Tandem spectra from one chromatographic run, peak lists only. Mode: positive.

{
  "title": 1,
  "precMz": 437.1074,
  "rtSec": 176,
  "mz": [108.0437, 124.0866, 156.0098, 186.0330, 204.0435, 279.0901, 280.0920, 298.0622, 317.0380, 335.0481, 336.0539, 353.0584, 371.0690, 372.0711],
  "RelativeIntensity": [20, 33, 35, 38, 38, 92, 20, 15, 35, 75, 11, 52, 100, 18]
}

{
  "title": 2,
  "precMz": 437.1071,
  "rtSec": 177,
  "mz": [108.0443, 124.0859, 156.0111, 186.0332, 204.0436, 279.0911, 280.0919, 298.0648, 317.0343, 335.0480, 353.0598, 354.0609, 371.0703, 373.0663],
  "RelativeIntensity": [18, 41, 45, 26, 49, 100, 15, 11, 27, 78, 43, 10, 95, 12]
}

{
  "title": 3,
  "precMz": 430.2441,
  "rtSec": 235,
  "mz": [99.0413, 102.0900, 115.0395, 123.1152, 159.0636, 176.0892, 216.1219, 217.1257, 242.1375, 430.2440],
  "RelativeIntensity": [6, 7, 13, 14, 40, 6, 100, 8, 8, 13]
}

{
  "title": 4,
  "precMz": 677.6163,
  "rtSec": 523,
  "mz": [184.0731, 350.3025, 351.3063, 352.3103],
  "RelativeIntensity": [58, 100, 19, 2]
}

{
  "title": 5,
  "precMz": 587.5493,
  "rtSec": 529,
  "mz": [264.2702, 587.5486],
  "RelativeIntensity": [18, 100]
}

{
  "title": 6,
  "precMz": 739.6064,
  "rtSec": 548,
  "mz": [184.0728, 313.2735, 381.2974, 382.3006, 383.3033, 599.5032, 600.5076],
  "RelativeIntensity": [49, 7, 100, 23, 3, 19, 9]
}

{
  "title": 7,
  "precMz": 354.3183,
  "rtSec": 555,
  "mz": [82.0665, 86.0973, 124.9998, 184.0729, 185.0760, 236.2354, 256.2638, 264.2682, 265.2703],
  "RelativeIntensity": [4, 7, 23, 100, 6, 3, 3, 67, 14]
}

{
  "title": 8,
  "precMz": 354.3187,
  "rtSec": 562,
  "mz": [86.0940, 124.9987, 184.0731, 236.2360, 256.2662, 264.2675, 265.2723],
  "RelativeIntensity": [6, 21, 100, 3, 3, 52, 11]
}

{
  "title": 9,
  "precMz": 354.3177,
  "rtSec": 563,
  "mz": [82.0638, 86.0974, 125.0002, 184.0725, 186.0760, 236.2363, 264.2683, 265.2719],
  "RelativeIntensity": [4, 10, 18, 100, 4, 5, 66, 18]
}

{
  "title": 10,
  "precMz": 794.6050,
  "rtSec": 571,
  "mz": [86.0965, 124.9990, 146.9812, 184.0727, 185.0765, 186.0773, 307.2988, 589.5577, 611.5378, 735.5299, 736.5334, 737.5419, 791.6277, 794.6061],
  "RelativeIntensity": [3, 3, 18, 100, 16, 10, 4, 5, 3, 25, 11, 6, 5, 24]
}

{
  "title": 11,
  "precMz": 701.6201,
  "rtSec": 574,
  "mz": [105.0698, 131.0854, 184.0730, 185.0761, 355.2996, 367.3003, 384.3263, 385.3297, 386.3332, 401.3528, 402.3558, 665.5978, 666.6018, 667.6037],
  "RelativeIntensity": [3, 3, 100, 5, 10, 3, 98, 29, 4, 46, 14, 29, 14, 3]
}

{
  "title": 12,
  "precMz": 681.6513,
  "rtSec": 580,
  "mz": [100.1113, 364.3594, 365.3693, 381.3842, 382.3848, 383.3951, 645.6319, 646.6323, 647.6301, 663.6540, 664.6415, 681.6584],
  "RelativeIntensity": [6, 17, 5, 100, 22, 5, 85, 39, 6, 5, 5, 5]
}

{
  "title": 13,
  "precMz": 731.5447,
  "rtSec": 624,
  "mz": [95.0848, 184.0730, 185.0749, 253.2532, 263.2381, 306.2801, 337.2752, 338.2779, 339.2834, 391.2789, 587.5311, 589.5192, 590.5234, 591.5263],
  "RelativeIntensity": [2, 100, 6, 2, 2, 3, 11, 14, 9, 2, 4, 46, 18, 4]
}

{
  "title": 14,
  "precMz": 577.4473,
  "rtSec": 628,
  "mz": [265.1772, 266.1807, 282.2767, 283.2792, 299.3054, 300.3195, 310.3141, 313.2765, 321.2022, 323.3068, 324.2900, 341.3157, 574.5037, 577.4438],
  "RelativeIntensity": [38, 8, 14, 4, 5, 3, 11, 10, 4, 3, 19, 5, 3, 100]
}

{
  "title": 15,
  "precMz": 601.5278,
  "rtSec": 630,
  "mz": [265.1782, 291.1900, 339.2851, 557.4980, 601.5282],
  "RelativeIntensity": [6, 4, 4, 4, 100]
}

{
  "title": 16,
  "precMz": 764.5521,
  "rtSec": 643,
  "mz": [95.0858, 184.0731, 185.0765, 203.1782, 267.2681, 269.2253, 330.2791, 341.3053, 342.3083, 361.2737, 387.2886, 395.3171, 627.5353, 628.5385],
  "RelativeIntensity": [2, 70, 5, 7, 3, 2, 6, 35, 4, 3, 4, 2, 100, 26]
}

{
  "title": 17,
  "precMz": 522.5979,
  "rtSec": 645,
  "mz": [184.0721, 270.3147, 283.2664, 522.5967],
  "RelativeIntensity": [30, 3, 3, 100]
}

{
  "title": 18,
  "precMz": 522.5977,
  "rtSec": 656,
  "mz": [184.0713, 270.3140, 283.2625, 298.3476, 381.3307, 522.5994],
  "RelativeIntensity": [10, 2, 2, 2, 3, 100]
}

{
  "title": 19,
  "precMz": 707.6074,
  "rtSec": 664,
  "mz": [184.0728, 705.5894, 707.6067],
  "RelativeIntensity": [6, 1, 100]
}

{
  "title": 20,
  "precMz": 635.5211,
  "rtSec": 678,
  "mz": [283.2647, 293.2096, 295.2197, 311.2947, 312.2957, 313.2763, 321.2400, 323.2602, 339.2915, 377.2664, 633.4296, 633.5074, 635.5220],
  "RelativeIntensity": [19, 13, 5, 21, 5, 6, 20, 7, 6, 9, 5, 100, 87]
}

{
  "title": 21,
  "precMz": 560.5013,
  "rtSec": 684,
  "mz": [282.2822, 560.5026],
  "RelativeIntensity": [2, 100]
}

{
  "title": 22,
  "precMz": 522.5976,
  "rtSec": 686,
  "mz": [184.0719, 264.2682, 270.2788, 283.2654, 522.5976],
  "RelativeIntensity": [8, 10, 19, 19, 100]
}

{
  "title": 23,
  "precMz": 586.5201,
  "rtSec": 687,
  "mz": [585.4518, 586.5157],
  "RelativeIntensity": [15, 100]
}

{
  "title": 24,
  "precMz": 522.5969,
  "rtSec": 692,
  "mz": [184.0730, 268.2632, 270.2787, 271.2832, 282.2722, 283.2619, 522.5961],
  "RelativeIntensity": [10, 8, 25, 3, 5, 28, 100]
}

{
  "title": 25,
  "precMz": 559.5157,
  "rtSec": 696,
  "mz": [557.5031, 559.5172],
  "RelativeIntensity": [72, 100]
}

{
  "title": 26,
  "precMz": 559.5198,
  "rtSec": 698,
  "mz": [557.5034, 559.5182],
  "RelativeIntensity": [57, 100]
}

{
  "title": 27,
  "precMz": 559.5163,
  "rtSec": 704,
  "mz": [557.4904, 559.5167],
  "RelativeIntensity": [7, 100]
}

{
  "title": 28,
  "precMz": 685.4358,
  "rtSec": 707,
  "mz": [685.4366],
  "RelativeIntensity": [100]
}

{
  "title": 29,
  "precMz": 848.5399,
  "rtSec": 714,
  "mz": [146.9807, 575.5023, 576.5022, 597.4825, 598.4897, 721.4789, 722.4808, 723.4811, 780.5537, 781.5548, 782.5474],
  "RelativeIntensity": [33, 13, 4, 20, 10, 38, 19, 5, 100, 44, 9]
}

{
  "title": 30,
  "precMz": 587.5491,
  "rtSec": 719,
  "mz": [587.5482],
  "RelativeIntensity": [100]
}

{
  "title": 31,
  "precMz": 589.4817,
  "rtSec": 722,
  "mz": [310.3098, 339.2899, 586.4459, 587.4072, 587.5495, 589.4789],
  "RelativeIntensity": [20, 5, 6, 5, 48, 100]
}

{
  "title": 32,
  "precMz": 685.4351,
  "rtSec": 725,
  "mz": [615.4974, 616.5024, 617.5090, 685.4382],
  "RelativeIntensity": [76, 24, 7, 100]
}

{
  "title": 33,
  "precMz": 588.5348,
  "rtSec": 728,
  "mz": [262.2523, 283.2675, 588.5397],
  "RelativeIntensity": [9, 5, 100]
}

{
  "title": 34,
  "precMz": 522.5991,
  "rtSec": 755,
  "mz": [270.2781, 283.2619, 381.3383, 522.5994],
  "RelativeIntensity": [22, 23, 3, 100]
}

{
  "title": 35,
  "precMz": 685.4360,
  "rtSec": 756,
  "mz": [90.9759, 617.5110, 618.5167, 682.5656, 685.4365],
  "RelativeIntensity": [4, 40, 21, 5, 100]
}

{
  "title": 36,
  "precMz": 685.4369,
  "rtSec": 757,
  "mz": [617.5124, 618.5136, 682.5661, 685.4365],
  "RelativeIntensity": [33, 12, 5, 100]
}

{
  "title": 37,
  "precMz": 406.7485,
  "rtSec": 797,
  "mz": [86.0968, 125.0003, 163.0147, 164.0193, 181.0223, 184.0720, 189.0063, 331.1418, 333.1509, 334.1612, 335.1682, 336.1682, 351.1621, 353.1789],
  "RelativeIntensity": [36, 40, 48, 9, 12, 28, 9, 12, 54, 21, 100, 20, 11, 12]
}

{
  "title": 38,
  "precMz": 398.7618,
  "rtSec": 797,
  "mz": [86.0968, 115.9620, 124.9985, 133.9682, 163.0148, 184.0713, 295.1928, 313.2048, 319.1934, 320.1986, 331.2171, 337.2057, 338.2084, 355.2156],
  "RelativeIntensity": [8, 19, 13, 7, 15, 7, 6, 9, 42, 11, 6, 100, 16, 12]
}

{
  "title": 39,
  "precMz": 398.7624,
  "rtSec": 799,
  "mz": [86.0966, 115.9601, 117.9592, 119.9553, 125.0012, 133.9696, 163.0150, 184.0728, 247.9335, 319.1950, 320.1992, 331.2166, 337.2048, 338.2070],
  "RelativeIntensity": [9, 20, 11, 9, 14, 19, 20, 17, 10, 69, 10, 10, 100, 22]
}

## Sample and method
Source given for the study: food metagenome
MS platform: maXis
Study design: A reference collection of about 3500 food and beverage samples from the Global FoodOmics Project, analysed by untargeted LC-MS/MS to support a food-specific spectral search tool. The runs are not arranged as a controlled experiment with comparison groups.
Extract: ethanol
Method: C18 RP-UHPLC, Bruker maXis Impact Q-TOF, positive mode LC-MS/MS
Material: food and beverage
Study: Global Foodomics dataset 3500
Accession: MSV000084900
